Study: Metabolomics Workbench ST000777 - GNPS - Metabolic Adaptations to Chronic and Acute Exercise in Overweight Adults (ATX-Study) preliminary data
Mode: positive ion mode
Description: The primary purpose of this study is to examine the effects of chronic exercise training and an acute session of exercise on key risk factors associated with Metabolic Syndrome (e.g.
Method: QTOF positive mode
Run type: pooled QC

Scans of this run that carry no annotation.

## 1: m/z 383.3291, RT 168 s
m/z,Intensität %
88.113,11
89.117,22
112.923,18
130.935,39
165.089,15
172.981,71
176.894,30
218.945,13
260.951,18
262.953,9
271.151,28
322.988,77
339.011,100

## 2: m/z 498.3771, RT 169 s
m/z,Intensität %
88.113,30
356.965,14
372.946,9
372.971,100
433.071,25
436.040,5

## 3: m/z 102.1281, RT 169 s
m/z,Intensität %
57.073,1
58.067,1
59.895,1
60.048,27
60.084,25
74.099,1
102.130,100

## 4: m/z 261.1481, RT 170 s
m/z,Intensität %
98.975,100
99.009,11
99.979,84
114.059,4
140.003,42
140.962,4
141.005,9
141.041,4
159.032,16
200.961,45
201.061,48
220.100,6

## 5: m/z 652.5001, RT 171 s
m/z,Intensität %
177.115,2
309.277,58
635.471,13
635.500,2
652.494,100

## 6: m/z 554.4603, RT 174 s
m/z,Intensität %
73.048,2
89.061,2
133.086,3
207.032,13
223.064,25
265.025,2
266.999,20
281.051,20
297.081,5
327.200,3
341.016,2
355.071,65
371.102,100
445.121,2
519.142,5
537.147,10
537.436,32
554.462,93

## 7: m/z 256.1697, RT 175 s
m/z,Intensität %
84.082,4
85.041,4
89.061,15
105.037,8
127.055,2
127.088,15
133.085,12
152.075,4
154.977,7
163.074,27
171.113,6
177.113,8
195.121,3
195.953,9
197.096,4
214.156,9
239.149,100
256.172,36

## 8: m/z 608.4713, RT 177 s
m/z,Intensität %
133.088,1
309.279,69
326.303,2
548.237,7
573.334,2
591.429,8
591.452,13
608.472,100

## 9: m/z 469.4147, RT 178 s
m/z,Intensität %
59.062,4
59.070,2
88.114,68
128.955,18
133.083,19
283.169,49
284.180,11
410.179,13
469.415,100

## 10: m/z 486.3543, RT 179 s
m/z,Intensität %
88.113,34
100.111,17
101.103,7
147.075,6
343.136,3
357.162,10
426.269,4
469.388,34
486.354,100

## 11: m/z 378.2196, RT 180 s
m/z,Intensität %
84.080,2
105.070,5
256.962,11
257.968,24
279.092,23
319.171,7
361.295,3
378.218,100

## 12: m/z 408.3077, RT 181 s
m/z,Intensität %
81.020,14
149.022,40
150.091,8
167.032,8
178.118,6
192.131,8
206.152,8
220.161,8
221.177,48
248.162,15
249.178,11
250.175,79
266.173,24
362.308,18
391.278,28
391.306,9
406.294,43
408.307,100

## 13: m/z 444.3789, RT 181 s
m/z,Intensität %
59.064,13
59.074,4
98.977,1
165.089,2
309.206,4
310.203,3
310.225,3
311.293,5
315.190,11
323.222,17
324.226,34
371.234,2
384.268,5
427.306,33
444.378,100

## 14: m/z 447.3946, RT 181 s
m/z,Intensität %
59.064,1
86.062,1
123.119,3
149.020,1
308.257,2
313.208,3
327.219,7
346.309,4
348.326,1
364.161,2
365.108,1
374.303,20
387.085,1
387.247,1
447.395,100

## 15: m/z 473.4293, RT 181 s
m/z,Intensität %
59.065,4
73.028,15
88.114,63
121.057,5
167.069,6
310.214,6
315.167,3
316.174,3
316.194,18
413.254,17
413.269,48
415.279,10
428.304,14
473.433,100

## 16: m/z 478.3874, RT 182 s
m/z,Intensität %
88.114,53
405.371,11
415.285,7
461.285,9
478.386,100

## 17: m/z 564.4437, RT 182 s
m/z,Intensität %
133.083,2
309.279,100
324.231,4
444.272,10
482.209,5
504.172,33
504.247,11
547.397,2
547.420,45
547.453,5
564.449,89

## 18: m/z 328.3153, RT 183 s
m/z,Intensität %
73.031,13
88.113,3
89.062,19
98.984,11
98.990,4
133.087,34
154.077,6
174.993,6
177.112,18
205.109,2
216.033,2
239.153,9
251.005,7
252.004,7
275.194,5
283.177,100
311.172,96
311.223,3

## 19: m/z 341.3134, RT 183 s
m/z,Intensität %
59.064,34
73.029,5
74.033,3
88.114,11
91.056,9
98.977,6
152.072,2
155.093,2
167.078,35
198.123,3
215.079,11
228.092,9
247.050,3
251.041,3
265.060,6
281.104,10
296.292,26
323.226,100

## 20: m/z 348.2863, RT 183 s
m/z,Intensität %
98.987,22
176.985,19
252.995,2
255.006,9
331.006,53
348.289,100

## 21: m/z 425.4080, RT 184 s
m/z,Intensität %
59.067,26
80.949,9
100.108,10
100.114,20
111.048,7
133.082,4
240.152,10
324.232,100
324.253,12
327.291,18
343.195,53
367.284,68
407.252,27

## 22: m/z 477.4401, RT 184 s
m/z,Intensität %
59.061,8
310.279,4
323.239,2
389.218,10
393.282,3
460.171,5
477.439,100

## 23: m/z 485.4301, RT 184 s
m/z,Intensität %
83.090,16
100.110,4
105.076,5
323.230,100
324.227,84
367.271,17
425.264,9
450.396,19
485.428,44

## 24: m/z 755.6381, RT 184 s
m/z,Intensität %
309.208,1
323.230,4
329.239,3
367.280,2
410.257,1
411.244,9
411.280,1
607.486,2
635.479,5
635.496,2
665.497,1
667.513,4
675.511,2
682.550,1
695.498,13
711.501,7
738.606,2
755.635,100

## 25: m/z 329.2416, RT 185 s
m/z,Intensität %
80.976,1
98.986,36
100.991,1
134.090,1
174.991,16
176.988,6
251.001,5
253.000,13
312.158,2
312.174,2
329.244,100

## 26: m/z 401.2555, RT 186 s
m/z,Intensität %
59.062,5
166.099,9
271.161,8
311.293,28
312.300,100
323.222,47
341.099,38
356.203,13
384.286,34

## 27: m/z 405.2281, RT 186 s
m/z,Intensität %
84.082,9
345.226,14
405.229,100

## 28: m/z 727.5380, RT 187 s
m/z,Intensität %
309.212,18
323.227,9
383.250,8
443.266,20
607.498,13
667.520,100
727.541,11

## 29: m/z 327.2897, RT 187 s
m/z,Intensität %
57.073,3
71.087,3
81.073,1
83.084,1
95.087,3
97.108,1
98.985,13
109.104,2
117.086,1
123.117,1
152.061,2
174.993,9
215.021,2
251.001,8
253.253,2
271.267,3
310.175,1
327.289,100

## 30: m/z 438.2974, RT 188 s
m/z,Intensität %
109.109,2
113.000,12
169.025,59
253.247,1
421.269,100
438.299,37

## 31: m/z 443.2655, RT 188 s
m/z,Intensität %
98.976,2
309.211,42
323.226,100
365.234,1
383.244,37
383.281,11
408.248,1

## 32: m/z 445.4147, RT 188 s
m/z,Intensität %
100.113,1
309.213,1
310.206,4
311.209,7
311.284,1
315.175,2
316.197,5
323.227,3
323.244,2
324.233,10
325.231,22
342.236,1
385.251,2
385.279,1
427.337,5
428.305,6
428.331,2
445.410,100

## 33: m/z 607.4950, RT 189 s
m/z,Intensität %
322.207,4
323.225,100
341.233,3
487.128,5
487.234,9
547.163,4
607.497,66

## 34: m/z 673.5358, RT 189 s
m/z,Intensität %
315.228,3
329.156,1
329.241,100
367.280,17
389.264,7
613.500,5
673.531,49

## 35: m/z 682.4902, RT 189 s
m/z,Intensität %
324.187,22
327.293,10
338.198,24
367.279,1
380.231,1
430.248,17
608.447,14
664.454,8
664.477,10
680.331,3
682.489,100

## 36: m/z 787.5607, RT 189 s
m/z,Intensität %
309.209,29
365.243,1
367.274,3
383.246,10
401.256,5
443.264,100
461.268,1
475.299,2
635.486,10
653.498,10
667.518,4
727.536,32
787.552,85

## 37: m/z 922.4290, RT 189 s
m/z,Intensität %
465.764,2
498.135,1
521.132,3
521.167,1
594.165,12
594.185,5
594.208,1
638.158,90
656.167,9
922.428,100

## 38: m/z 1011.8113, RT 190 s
m/z,Intensität %
309.209,7
323.227,1
383.245,3
401.260,3
635.488,3
653.502,3
667.516,100
727.537,14
1011.806,91

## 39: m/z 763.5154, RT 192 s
m/z,Intensität %
309.211,14
383.246,6
401.256,6
419.222,6
419.247,2
616.175,30
616.417,1
629.415,1
629.433,1
635.487,13
653.477,2
653.503,7
690.446,6
703.280,1
703.463,1
703.495,1
727.536,22
763.512,100

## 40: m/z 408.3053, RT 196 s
m/z,Intensität %
81.020,8
149.024,100
150.090,5
164.105,7
167.033,14
178.118,8
192.133,5
220.168,7
221.176,53
249.169,3
250.176,70
261.158,3
266.173,21
279.158,12
294.165,4
362.308,17
391.284,80
408.311,76

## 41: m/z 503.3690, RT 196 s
m/z,Intensität %
309.211,4
323.226,20
338.980,1
341.241,1
383.248,11
383.280,1
443.269,15
443.302,1
443.322,1
485.362,2
501.783,1
503.372,100

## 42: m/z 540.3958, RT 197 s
m/z,Intensität %
88.121,27
270.248,12
327.205,13
344.939,27
372.976,74
480.151,16
480.190,80
480.228,56
481.205,48
523.087,100

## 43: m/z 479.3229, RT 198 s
m/z,Intensität %
59.063,16
88.114,41
89.117,13
252.898,1
356.993,2
358.940,2
378.204,2
464.244,2
479.327,100

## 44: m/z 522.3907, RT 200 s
m/z,Intensität %
60.088,1
100.112,2
102.090,2
102.128,75
132.137,13
281.049,3
462.166,6
522.390,100

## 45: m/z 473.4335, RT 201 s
m/z,Intensität %
73.036,1
88.113,2
231.022,1
301.140,1
315.181,5
316.185,8
353.096,1
353.237,2
413.265,100

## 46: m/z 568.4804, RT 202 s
m/z,Intensität %
88.113,7
89.064,7
133.086,3
177.107,1
177.118,1
184.074,1
313.302,2
327.203,2
464.169,1
508.223,2
508.268,5
551.447,22
551.478,1
568.477,100

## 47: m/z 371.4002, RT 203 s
m/z,Intensität %
59.063,33
73.030,6
88.114,100
123.122,6
129.054,37
133.086,6
173.134,13
197.060,5
227.100,6
247.235,8
259.187,16
278.221,6
283.264,9
309.285,49
311.171,16
336.221,7
353.279,5
354.309,10

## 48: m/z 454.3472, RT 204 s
m/z,Intensität %
88.110,2
88.117,6
413.265,100
437.360,1
454.341,16

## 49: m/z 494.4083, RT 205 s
m/z,Intensität %
88.113,21
102.126,100
103.123,9
103.133,36
104.110,11
237.075,6
371.301,16
413.092,4
434.127,8
445.125,26
477.325,18
494.408,80

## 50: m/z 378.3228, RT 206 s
m/z,Intensität %
84.084,4
88.114,5
98.976,6
100.113,11
123.117,14
201.040,2
231.099,4
251.143,5
256.962,41
257.970,59
279.095,32
295.136,6
295.175,6
297.011,6
318.016,3
336.230,4
341.776,3
378.322,100

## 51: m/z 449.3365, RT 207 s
m/z,Intensität %
59.063,35
350.335,1
389.007,1
389.249,1
449.337,100

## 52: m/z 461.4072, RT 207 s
m/z,Intensität %
88.115,1
123.114,3
280.931,1
322.281,4
341.162,1
342.306,1
388.322,16
425.333,1
443.359,1
461.411,100

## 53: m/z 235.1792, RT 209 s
m/z,Intensität %
86.097,100
113.951,18
148.083,7
179.101,64
179.109,15

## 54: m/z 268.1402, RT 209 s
m/z,Intensität %
73.029,25
73.039,5
133.084,19
143.157,26
167.150,42
195.121,42
209.163,16
223.123,39
240.166,8
268.141,100

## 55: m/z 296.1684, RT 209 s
m/z,Intensität %
103.041,19
125.072,21
149.020,15
175.967,8
278.197,42
279.141,100
279.185,11
296.170,65

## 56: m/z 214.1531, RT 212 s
m/z,Intensität %
84.082,3
85.038,16
113.035,34
127.083,13
155.082,29
163.093,4
172.142,18
197.124,100
197.135,46

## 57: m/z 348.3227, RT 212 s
m/z,Intensität %
69.035,3
84.083,6
86.098,7
98.984,52
112.075,4
113.059,19
119.086,3
141.097,6
174.993,8
176.988,22
183.991,6
201.122,13
252.998,41
254.993,18
265.168,14
331.002,91
331.261,6
348.327,100

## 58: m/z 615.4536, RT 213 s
m/z,Intensität %
413.273,53
459.006,27
511.201,29
512.331,14
556.157,34
556.186,39
571.301,68
615.456,100

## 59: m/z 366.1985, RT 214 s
m/z,Intensität %
84.077,2
88.113,31
201.048,13
236.946,3
236.974,3
239.131,3
246.100,9
261.964,4
262.004,7
279.091,100
280.925,4
282.188,6
296.923,3
306.131,2
306.162,3
349.182,4
349.311,2
366.198,52

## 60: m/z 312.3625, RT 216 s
m/z,Intensität %
57.074,7
73.030,16
89.061,10
121.065,14
133.085,8
165.091,8
177.114,3
183.065,3
183.102,97
195.119,3
239.148,52
252.124,3
267.143,25
277.213,7
295.136,9
295.188,14
295.228,19
312.362,100
